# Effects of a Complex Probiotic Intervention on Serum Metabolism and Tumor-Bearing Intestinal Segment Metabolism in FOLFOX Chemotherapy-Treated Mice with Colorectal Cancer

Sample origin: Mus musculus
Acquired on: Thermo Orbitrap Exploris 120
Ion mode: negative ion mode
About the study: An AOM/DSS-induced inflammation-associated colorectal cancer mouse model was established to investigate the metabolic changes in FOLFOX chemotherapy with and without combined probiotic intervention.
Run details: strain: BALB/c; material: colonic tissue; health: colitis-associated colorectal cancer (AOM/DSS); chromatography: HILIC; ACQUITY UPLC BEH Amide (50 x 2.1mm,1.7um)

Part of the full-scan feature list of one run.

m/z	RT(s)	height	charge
146.958	7	9.1e4	-
146.959	8	9.2e4	-
248.972	11	1.1e6	-
563.279	13	1.2e6	-
117.020	13	9.6e5	-
473.281	13	9.1e5	-
215.001	13	8.1e5	-
333.006	13	5.8e5	-
350.124	13	5.4e5	-
257.968	13	4.9e5	-
183.004	13	3.8e5	-
378.155	13	2.8e5	-
252.072	14	8.0e5	-
410.160	14	7.9e5	-
426.134	14	5.5e5	-
469.282	14	3.0e5	-
509.329	14	2.3e5	-
275.022	15	1.0e6	-
485.277	15	6.2e5	-
323.167	15	5.9e5	-
250.144	15	3.0e5	-
239.996	15	2.4e5	-
149.009	15	1.2e6	-
225.024	15	1.1e6	-
687.554	15	1.0e6	-
315.073	15	9.8e5	-
217.017	15	9.5e5	-
236.095	15	8.3e5	-
261.006	16	4.2e5	-
233.154	16	4.1e5	-
373.043	16	3.9e5	-
291.017	17	9.1e5	-
465.268	17	4.8e5	-
537.287	17	3.4e5	-
221.154	17	2.5e5	-
230.023	17	2.4e5	-
225.061	17	5.6e5	-
269.044	19	1.1e6	-
323.294	19	1.0e6	-
194.905	19	4.8e5	-
224.066	19	1.1e6	-
279.028	19	8.2e5	-
740.521	19	7.7e5	-
765.504	20	1.0e6	-
367.238	20	8.3e5	-
194.056	20	6.0e5	-
137.986	20	5.4e5	-
100.933	20	5.2e5	-
220.060	21	1.1e6	-
318.214	21	1.0e6	-
624.470	21	5.3e5	-
498.305	21	1.2e6	-
524.276	21	1.1e6	-
673.456	21	1.1e6	-
695.438	21	8.3e5	-
649.481	21	8.2e5	-
137.010	21	8.1e5	-
291.231	21	7.1e5	-
315.253	21	6.9e5	-
206.045	21	6.9e5	-
522.260	21	6.8e5	-
120.975	21	6.6e5	-
496.245	22	1.1e6	-
120.979	22	1.0e6	-
309.002	22	8.5e5	-
523.471	22	7.3e5	-
409.234	22	6.9e5	-
441.266	22	6.8e5	-
225.185	23	1.2e6	-
160.040	23	1.1e6	-
98.024	23	1.0e6	-
117.019	23	9.8e5	-
95.952	23	9.1e5	-
355.203	23	1.1e6	-
663.461	23	1.0e6	-
397.257	23	1.0e6	-
160.024	23	7.6e5	-
417.203	23	6.6e5	-
401.289	23	6.5e5	-
197.154	23	4.3e5	-
883.531	24	1.2e6	-
401.230	24	1.1e6	-
783.515	24	6.9e5	-
448.245	24	4.2e5	-
203.045	24	2.9e5	-
379.224	25	8.9e5	-
239.126	25	4.9e5	-
239.058	25	4.8e5	-
223.027	25	3.3e5	-
248.972	25	3.1e5	-
387.250	25	2.9e5	-
261.185	25	1.1e6	-
353.208	25	7.6e5	-
289.072	25	6.3e5	-
378.237	25	5.8e5	-
377.209	25	4.5e5	-
444.199	25	2.7e5	-
402.211	25	2.6e5	-
162.939	26	1.1e6	-
112.988	26	9.2e5	-
142.998	26	8.8e5	-
241.072	26	8.2e5	-
241.180	26	8.0e5	-
422.216	26	6.2e5	-
111.008	26	4.4e5	-
187.133	26	4.0e5	-
119.946	26	3.8e5	-
282.047	26	3.1e5	-
425.208	26	2.8e5	-
223.926	26	2.4e5	-
158.060	27	9.4e5	-
311.221	27	7.0e5	-
243.195	27	6.9e5	-
387.213	27	5.8e5	-
221.081	27	5.2e5	-
204.953	27	3.1e5	-
413.265	27	2.3e5	-
144.045	27	2.3e5	-
76.970	27	2.2e5	-
155.960	27	1.8e5	-
437.303	27	1.0e6	-
286.958	27	1.0e6	-
134.894	27	5.8e5	-
155.107	27	3.4e5	-
498.282	27	2.4e5	-
135.920	27	1.4e5	-
121.040	28	1.0e6	-
265.180	28	9.7e5	-
401.208	28	9.0e5	-
360.253	28	7.7e5	-
241.937	28	6.3e5	-
173.117	28	3.9e5	-
96.960	28	3.7e5	-
598.297	28	3.4e5	-
423.248	28	3.0e5	-
365.230	28	3.0e5	-
354.211	28	1.8e5	-
472.245	28	1.8e5	-
182.988	28	1.5e5	-
215.164	29	7.4e5	-
365.266	29	6.9e5	-
510.222	29	2.4e5	-
101.060	29	1.9e5	-
472.267	29	1.7e5	-
380.227	29	1.7e5	-
210.001	29	1.5e5	-
209.948	29	1.1e6	-
172.957	29	7.9e5	-
207.952	29	7.5e5	-
129.092	29	6.5e5	-
154.947	29	5.8e5	-
99.006	29	5.4e5	-
148.040	29	4.7e5	-
97.040	29	4.2e5	-
313.237	29	3.8e5	-
101.980	29	3.5e5	-
433.845	29	2.7e5	-
219.174	29	2.6e5	-
119.016	29	2.6e5	-
199.133	29	2.2e5	-
211.133	29	2.0e5	-
219.977	29	1.8e5	-
146.024	29	1.7e5	-
74.024	29	1.6e5	-
126.904	29	1.4e5	-
381.239	30	6.2e5	-
387.193	30	5.5e5	-
416.227	30	4.8e5	-
244.137	30	2.9e5	-
118.992	30	1.5e5	-
143.991	31	8.5e5	-
541.226	31	8.0e5	-
475.199	31	6.2e5	-
381.263	31	5.4e5	-
563.209	31	4.4e5	-
312.253	31	3.6e5	-
302.947	31	1.9e5	-
599.281	31	7.3e5	-
330.996	31	7.1e5	-
625.296	31	5.1e5	-
422.977	31	5.1e5	-
546.960	31	4.0e5	-
157.011	31	3.2e5	-
440.227	31	3.1e5	-
580.944	31	3.0e5	-
622.261	31	2.8e5	-
278.957	31	2.4e5	-
790.901	31	2.0e5	-
818.971	32	1.2e6	-
239.016	32	8.6e5	-
83.025	32	8.2e5	-
214.995	32	8.1e5	-
710.255	32	7.3e5	1
802.997	32	7.2e5	-
226.959	32	6.9e5	-
254.990	32	6.5e5	-
251.999	32	5.2e5	-
438.951	32	4.9e5	-
562.934	32	4.4e5	-
498.972	32	4.0e5	-
664.271	32	3.8e5	-
181.011	32	3.4e5	-
482.999	32	3.3e5	-
216.943	32	3.3e5	-
198.933	32	3.2e5	-
168.954	32	2.8e5	-
123.975	32	2.5e5	-
774.927	32	2.5e5	-
366.967	32	2.3e5	-
279.028	32	2.1e5	-
578.908	32	2.0e5	-
311.000	32	1.5e5	-
334.967	32	1.5e5	-
158.988	32	1.3e5	-
207.050	33	7.0e5	-
217.970	33	6.9e5	-
75.008	33	6.5e5	-
271.006	33	4.8e5	-
159.965	33	4.8e5	-
713.940	33	4.2e5	-
729.913	33	4.2e5	-
273.980	33	3.8e5	-
697.965	33	2.7e5	-
114.055	33	2.5e5	-
147.029	33	1.0e6	-
132.074	33	5.5e5	-
497.165	33	4.9e5	-
187.133	33	3.4e5	-
713.254	33	2.6e5	-
281.024	33	2.4e5	-
135.044	33	2.4e5	-
275.007	33	1.2e5	-
358.240	33	1.1e5	-
137.986	34	5.3e5	-
490.292	34	3.8e5	-
391.211	34	3.7e5	-
142.025	34	3.5e5	-
249.076	34	3.1e5	-
156.066	34	2.6e5	-
122.969	34	2.2e5	-
895.580	35	1.1e6	-
848.577	35	8.2e5	-
962.537	35	6.6e5	-
241.071	35	4.9e5	-
442.243	35	4.9e5	-
855.583	35	4.2e5	-
464.276	35	2.1e5	-
185.117	35	2.0e5	-
356.169	35	1.4e5	-
434.266	35	1.4e5	-
239.076	35	1.3e5	-
177.990	35	1.3e5	-
121.991	35	1.1e5	-
147.011	35	8.3e5	-
890.588	35	8.3e5	-
145.086	35	7.7e5	-
96.512	35	7.4e5	-
850.595	35	6.6e5	1
85.837	35	6.5e5	-
209.031	35	6.1e5	-
101.024	35	4.8e5	-
86.061	35	4.5e5	-
96.624	35	3.5e5	-
854.585	35	3.5e5	-
525.258	35	1.5e5	-
472.245	35	1.3e5	-
826.594	36	1.1e6	-
523.244	36	9.6e5	1
83.170	36	9.1e5	-
810.505	36	8.9e5	1
760.525	36	8.5e5	1
83.058	36	8.4e5	-
83.394	36	7.6e5	-
936.522	36	7.4e5	-
479.277	36	7.2e5	1
938.537	36	5.5e5	-
935.535	36	4.9e5	-
282.062	36	4.6e5	-
937.554	36	4.6e5	-
867.547	36	4.4e5	-
940.554	36	4.3e5	-
83.281	36	4.2e5	-
435.250	36	4.2e5	-
477.259	36	3.7e5	-
499.244	36	3.5e5	-
242.056	36	3.5e5	-
809.505	36	3.3e5	-
355.248	36	3.3e5	-
173.117	36	3.2e5	-
813.536	36	3.2e5	-
83.505	36	3.2e5	-
744.493	36	3.1e5	-
527.275	36	3.0e5	-
541.254	36	3.0e5	-
461.265	36	2.1e5	-
463.281	36	2.0e5	-
458.265	36	2.0e5	-
276.028	36	1.5e5	-
241.082	37	1.1e6	-
786.504	37	9.4e5	1
321.090	37	7.0e5	-
93.398	37	6.6e5	-
80.391	37	6.1e5	-
912.520	37	5.6e5	-
199.133	37	4.8e5	-
285.061	37	4.6e5	-
911.535	37	4.3e5	-
970.561	37	4.2e5	1
165.055	37	3.9e5	-
495.307	37	3.8e5	-
205.071	37	3.6e5	-
87.838	37	3.4e5	-
93.509	37	2.9e5	-
914.544	37	1.8e5	-
260.033	37	1.7e5	-
1100.748	37	1.6e5	-
315.195	37	1.2e6	1
233.117	37	7.9e5	-
85.171	37	7.6e5	-
726.541	37	7.5e5	1
180.015	37	6.7e5	-
847.579	37	5.1e5	-
802.597	37	3.8e5	1
493.291	37	3.8e5	-
85.283	37	3.0e5	-
109.040	37	2.6e5	-
956.545	37	2.2e5	-
103.035	37	2.1e5	-
251.128	37	2.0e5	-
93.845	37	1.9e5	-
974.593	37	1.7e5	-
84.947	37	1.6e5	-
300.038	37	1.4e5	-
388.196	37	1.2e5	-
250.144	37	1.1e5	-
831.590	37	1.1e5	-
804.610	38	1.1e6	1
166.050	38	7.2e5	-
84.723	38	4.4e5	-
244.081	38	3.5e5	-
131.071	38	2.9e5	-
91.066	38	2.7e5	-
512.266	38	2.6e5	-
760.489	38	2.5e5	-
106.041	38	2.4e5	-
189.128	38	2.2e5	-
832.601	38	2.1e5	-
179.055	38	1.5e5	-
145.050	38	1.5e5	-
817.535	38	1.4e5	-
698.510	39	9.2e5	1
533.286	39	5.7e5	1
814.557	39	5.5e5	-
90.955	39	5.2e5	-
339.057	39	4.1e5	-
90.731	39	3.7e5	-
535.302	39	3.7e5	-
829.530	39	3.0e5	-
511.299	39	3.0e5	-
82.057	39	2.5e5	-
90.842	39	1.7e5	-
503.262	39	1.5e5	-
802.557	39	1.4e5	-
436.253	39	1.1e5	-
819.548	39	1.0e6	1
744.550	39	9.8e5	1
467.276	39	5.2e5	-
946.563	39	3.2e5	1
736.488	39	3.2e5	1
672.495	39	3.0e5	-
804.571	39	2.8e5	-
116.071	39	2.4e5	-
728.555	39	2.4e5	-
807.587	39	1.7e5	-
454.225	39	1.7e5	-
453.260	39	1.7e5	-
389.190	39	1.6e5	-
87.840	39	1.5e5	-
303.209	39	1.4e5	-
162.055	39	1.3e5	-
103.003	39	1.3e5	-
806.583	39	1.3e5	-
303.250	39	1.1e5	-
928.519	39	1.1e5	-
329.232	40	6.4e5	-
387.192	40	5.2e5	-
475.198	40	4.8e5	-
948.577	40	4.7e5	1
307.093	40	3.3e5	-
324.217	40	2.9e5	-
392.227	40	2.5e5	-
920.547	40	2.4e5	-
922.566	40	2.4e5	-
201.149	40	2.0e5	-
179.034	40	2.0e5	-
900.594	40	2.0e5	-
255.249	40	1.2e5	-
228.204	40	1.2e5	-
166.062	40	1.1e5	-
166.014	40	1.1e5	-
